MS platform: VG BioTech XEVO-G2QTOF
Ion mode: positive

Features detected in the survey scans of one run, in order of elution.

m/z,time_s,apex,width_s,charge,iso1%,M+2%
1042.542,300,7.4e2,1,1,51,-
784.375,300,5.6e2,1,-,-,-
294.635,300,1.3e3,3,2,42,-
1247.542,300,1.0e3,1,-,-,-
609.273,300,6.9e2,1,-,-,-
340.211,300,6.0e2,2,-,-,-
425.308,301,5.6e2,2,-,-,-
251.181,301,6.2e2,1,-,-,-
464.219,301,6.1e2,1,-,-,-
459.297,301,5.4e2,1,-,-,-
1467.740,301,6.6e2,1,-,-,-
784.389,301,8.5e2,2,-,-,-
459.313,301,8.1e2,1,-,-,-
221.191,301,8.6e2,4,-,-,-
705.352,301,9.7e2,2,-,-,-
707.359,301,5.4e2,2,-,-,-
421.275,302,1.8e3,3,-,-,-
517.318,302,8.9e2,3,-,-,-
350.153,302,5.8e2,2,2,44,-
765.366,302,5.3e2,1,-,-,-
567.230,302,1.5e3,2,-,-,-
219.174,302,6.6e2,4,-,-,-
440.291,302,6.5e2,2,-,-,-
459.305,302,6.4e2,1,-,-,-
519.256,302,5.2e2,1,-,-,-
800.409,302,5.5e2,1,-,-,-
756.315,302,5.7e2,1,-,-,-
567.248,302,1.1e3,1,-,-,-
724.364,302,9.5e2,3,-,-,-
661.395,302,9.5e2,3,-,-,-
823.461,302,8.5e2,1,1,37,17
251.182,302,5.3e2,1,-,-,-
379.337,302,1.8e3,3,-,-,-
735.321,302,8.9e2,2,-,-,-
765.374,302,7.0e2,1,-,-,-
583.231,302,6.0e2,1,1,50,-
455.275,302,5.6e2,1,-,-,-
841.460,303,5.1e2,1,-,-,-
395.331,303,1.5e3,3,-,-,-
583.223,303,8.7e2,3,1,34,-
